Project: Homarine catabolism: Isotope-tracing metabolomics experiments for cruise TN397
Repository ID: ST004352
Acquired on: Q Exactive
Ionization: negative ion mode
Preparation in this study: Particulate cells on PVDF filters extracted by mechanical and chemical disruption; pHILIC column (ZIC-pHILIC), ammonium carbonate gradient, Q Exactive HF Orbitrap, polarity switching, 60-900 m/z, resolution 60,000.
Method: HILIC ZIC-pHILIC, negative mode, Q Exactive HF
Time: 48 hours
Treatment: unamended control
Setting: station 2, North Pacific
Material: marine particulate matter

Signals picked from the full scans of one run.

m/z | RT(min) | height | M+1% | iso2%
89.9797 | 19.46 | 3.8e4 | - | -
61.0270 | 19.49 | 1.0e5 | - | -
200.0575 | 19.49 | 6.2e4 | - | -
134.8938 | 19.51 | 4.3e4 | - | -
137.0540 | 19.53 | 5.3e4 | - | -
117.0911 | 19.53 | 3.9e4 | - | -
228.0698 | 19.54 | 5.2e4 | - | -
222.9297 | 19.56 | 5.8e4 | - | -
153.0297 | 19.56 | 3.9e4 | - | -
213.0866 | 19.57 | 3.9e4 | - | -
84.0444 | 19.59 | 4.7e4 | - | -
121.0591 | 19.60 | 5.5e4 | - | -
115.0503 | 19.60 | 5.4e4 | - | -
61.9982 | 19.62 | 8.5e4 | - | -
172.0510 | 19.62 | 5.0e4 | - | -
61.0090 | 19.63 | 4.0e4 | - | -
155.0454 | 19.65 | 4.9e4 | - | -
112.0506 | 19.65 | 3.8e4 | - | -
203.0934 | 19.68 | 6.7e4 | - | -
119.0353 | 19.68 | 5.8e4 | - | -
230.1047 | 19.68 | 4.4e4 | - | -
135.0383 | 19.68 | 4.3e4 | - | -
182.0564 | 19.68 | 4.1e4 | - | -
126.0186 | 19.68 | 3.9e4 | - | -
140.9647 | 19.70 | 1.0e5 | - | -
122.0237 | 19.70 | 5.5e4 | - | -
185.0462 | 19.70 | 4.0e4 | - | -
169.0513 | 19.71 | 5.0e4 | - | -
283.2645 | 19.73 | 6.0e4 | - | -
115.0058 | 19.73 | 5.1e4 | - | -
164.9388 | 19.73 | 5.0e4 | - | -
99.0553 | 19.77 | 4.6e4 | - | -
61.0019 | 19.79 | 1.5e5 | - | -
131.0816 | 19.80 | 1.5e5 | - | -
225.0892 | 19.80 | 5.4e4 | - | -
155.0355 | 19.80 | 4.8e4 | - | -
93.0277 | 19.80 | 4.7e4 | - | -
177.0411 | 19.80 | 4.4e4 | - | -
182.0467 | 19.80 | 3.9e4 | - | -
61.9982 | 19.82 | 9.8e4 | - | -
238.8916 | 19.82 | 3.9e4 | - | -
214.0796 | 19.84 | 6.8e4 | - | -
61.0175 | 19.85 | 3.6e5 | - | -
140.0457 | 19.85 | 1.7e5 | - | -
61.0271 | 19.85 | 1.1e5 | - | -
117.0198 | 19.85 | 9.9e4 | - | -
199.0621 | 19.85 | 6.3e4 | - | -
190.0618 | 19.85 | 5.7e4 | - | -
204.0887 | 19.85 | 5.6e4 | - | -
196.0625 | 19.85 | 5.2e4 | - | -
164.0652 | 19.85 | 4.5e4 | - | -
203.0571 | 19.85 | 4.4e4 | - | -
211.0735 | 19.85 | 4.0e4 | - | -
182.0566 | 19.85 | 3.8e4 | - | -
117.0448 | 19.87 | 7.6e4 | - | -
149.0348 | 19.87 | 5.5e4 | - | -
80.0243 | 19.87 | 5.4e4 | - | -
168.0771 | 19.87 | 5.3e4 | - | -
93.0196 | 19.87 | 4.1e4 | - | -
93.0003 | 19.88 | 5.3e4 | - | -
118.0037 | 19.90 | 4.7e4 | - | -
207.0884 | 19.90 | 4.6e4 | - | -
131.0817 | 19.91 | 1.1e5 | - | -
137.0540 | 19.91 | 5.6e4 | - | -
122.0714 | 19.91 | 4.6e4 | - | -
205.1595 | 19.91 | 4.5e4 | - | -
96.0556 | 19.93 | 1.5e5 | - | -
272.9245 | 19.93 | 5.3e4 | - | -
122.0239 | 19.93 | 4.8e4 | - | -
220.0837 | 19.93 | 4.0e4 | - | -
229.0843 | 19.93 | 3.8e4 | - | -
213.0842 | 19.94 | 6.0e4 | - | -
123.0383 | 19.94 | 5.1e4 | - | -
119.0435 | 19.94 | 3.9e4 | - | -
114.0551 | 19.96 | 3.8e4 | - | -
148.0621 | 19.97 | 6.8e4 | - | -
143.1069 | 19.99 | 1.8e5 | - | -
103.0390 | 19.99 | 4.2e4 | - | -
134.9810 | 20.00 | 1.6e5 | - | -
137.9397 | 20.02 | 1.4e5 | - | -
214.0798 | 20.02 | 7.0e4 | - | -
147.0556 | 20.02 | 5.0e4 | - | -
96.9763 | 20.05 | 6.1e4 | - | -
115.0503 | 20.05 | 5.7e4 | - | -
127.0140 | 20.05 | 4.4e4 | - | -
255.0999 | 20.05 | 3.9e4 | - | -
185.0463 | 20.05 | 3.9e4 | - | -
135.9442 | 20.07 | 3.0e5 | - | -
61.0268 | 20.07 | 7.9e4 | - | -
121.0591 | 20.07 | 4.3e4 | - | -
115.0027 | 20.07 | 4.0e4 | - | -
178.0729 | 20.07 | 4.0e4 | - | -
158.0157 | 20.08 | 5.3e4 | - | -
168.0410 | 20.08 | 4.7e4 | - | -
116.0788 | 20.08 | 4.6e4 | - | -
164.0572 | 20.11 | 4.1e4 | - | -
157.0512 | 20.13 | 3.5e5 | - | -
139.0504 | 20.13 | 1.3e5 | - | -
108.0386 | 20.13 | 1.2e5 | - | -
162.0778 | 20.13 | 6.4e4 | - | -
83.9930 | 20.13 | 5.2e4 | - | -
141.0660 | 20.14 | 6.2e4 | - | -
211.0735 | 20.14 | 4.4e4 | - | -
96.0444 | 20.14 | 4.2e4 | - | -
61.0174 | 20.16 | 3.4e5 | - | -
61.1152 | 20.16 | 2.6e5 | - | -
113.0234 | 20.16 | 5.1e4 | - | -
99.0077 | 20.18 | 4.0e4 | - | -
176.0824 | 20.19 | 5.8e4 | - | -
227.0576 | 20.19 | 4.4e4 | - | -
76.9869 | 20.21 | 3.7e5 | - | -
110.0430 | 20.21 | 1.3e5 | - | -
190.0730 | 20.21 | 1.2e5 | - | -
61.0359 | 20.21 | 9.1e4 | - | -
125.0711 | 20.21 | 5.1e4 | - | -
153.0298 | 20.21 | 4.8e4 | - | -
207.9529 | 20.21 | 4.7e4 | - | -
80.0243 | 20.21 | 4.6e4 | - | -
99.0553 | 20.21 | 4.5e4 | - | -
230.1047 | 20.21 | 4.5e4 | - | -
180.0773 | 20.21 | 4.4e4 | - | -
61.0012 | 20.22 | 3.1e5 | - | -
117.0198 | 20.22 | 9.4e4 | - | -
97.0033 | 20.22 | 7.9e4 | - | -
214.0812 | 20.22 | 7.9e4 | - | -
61.0085 | 20.22 | 7.0e4 | - | -
205.1595 | 20.22 | 4.9e4 | - | -
132.0387 | 20.22 | 4.6e4 | - | -
136.0143 | 20.22 | 4.5e4 | - | -
190.0617 | 20.24 | 4.6e4 | - | -
108.0444 | 20.25 | 4.8e4 | - | -
143.0706 | 20.25 | 4.1e4 | - | -
102.0549 | 20.30 | 5.7e4 | - | -
226.8684 | 20.30 | 3.9e4 | - | -
61.0175 | 20.31 | 3.9e5 | - | -
162.0302 | 20.31 | 6.8e4 | - | -
172.0510 | 20.31 | 4.4e4 | - | -
211.9120 | 20.31 | 4.1e4 | - | -
167.0570 | 20.31 | 3.8e4 | - | -
272.9246 | 20.33 | 4.1e4 | - | -
148.0621 | 20.33 | 4.0e4 | - | -
100.9845 | 20.35 | 1.2e5 | - | -
61.0042 | 20.36 | 5.6e4 | - | -
84.0444 | 20.36 | 4.5e4 | - | -
133.9842 | 20.38 | 1.6e5 | - | -
185.0463 | 20.38 | 4.1e4 | - | -
61.0085 | 20.39 | 8.3e4 | - | -
76.9902 | 20.41 | 3.9e5 | - | -
283.2647 | 20.41 | 5.7e4 | - | -
155.0356 | 20.41 | 5.4e4 | - | -
123.0383 | 20.44 | 4.2e4 | - | -
155.0455 | 20.44 | 4.2e4 | - | -
117.0182 | 20.45 | 9.9e4 | - | -
188.9540 | 20.45 | 5.2e4 | - | -
61.0012 | 20.47 | 3.8e5 | - | -
165.0408 | 20.47 | 6.2e4 | - | -
239.1051 | 20.47 | 3.8e4 | - | -
168.0408 | 20.49 | 4.3e4 | - | -
205.1595 | 20.50 | 4.3e4 | - | -
99.0077 | 20.50 | 4.3e4 | - | -
85.0396 | 20.52 | 6.6e4 | - | -
157.0114 | 20.52 | 6.4e4 | - | -
227.0577 | 20.52 | 3.9e4 | - | -
214.0804 | 20.53 | 9.5e4 | - | -
99.0553 | 20.56 | 4.7e4 | - | -
61.0270 | 20.58 | 8.0e4 | - | -
122.0713 | 20.58 | 5.4e4 | - | -
93.0003 | 20.61 | 5.0e4 | - | -
137.0711 | 20.61 | 4.6e4 | - | -
113.0346 | 20.64 | 2.3e5 | - | -
80.0243 | 20.64 | 5.1e4 | - | -
167.0569 | 20.64 | 4.6e4 | - | -
199.1699 | 20.64 | 4.0e4 | - | -
93.0196 | 20.66 | 3.8e4 | - | -
149.9619 | 20.67 | 7.5e4 | - | -
225.0892 | 20.67 | 4.6e4 | - | -
101.0346 | 20.69 | 1.0e5 | - | -
183.0671 | 20.69 | 7.6e4 | - | -
153.0297 | 20.69 | 6.0e4 | - | -
230.1048 | 20.69 | 6.0e4 | - | -
122.0238 | 20.69 | 4.8e4 | - | -
148.0621 | 20.70 | 5.3e4 | - | -
207.0884 | 20.70 | 5.0e4 | - | -
118.0036 | 20.70 | 3.8e4 | - | -
61.0175 | 20.72 | 3.7e5 | - | -
198.0781 | 20.72 | 1.1e5 | - | -
117.0911 | 20.72 | 3.8e4 | - | -
91.0210 | 20.73 | 2.5e5 | - | -
109.9410 | 20.73 | 7.0e4 | - | -
143.0705 | 20.73 | 4.5e4 | - | -
149.0541 | 20.75 | 6.9e4 | - | -
127.0140 | 20.75 | 4.0e4 | - | -
61.0066 | 20.76 | 9.0e4 | - | -
196.0624 | 20.78 | 4.4e4 | - | -
214.0803 | 20.80 | 9.4e4 | - | -
256.9468 | 20.80 | 4.5e4 | - | -
205.1595 | 20.80 | 4.0e4 | - | -
112.0030 | 20.80 | 3.8e4 | - | -
135.9442 | 20.81 | 3.3e5 | - | -
155.0355 | 20.83 | 5.3e4 | - | -
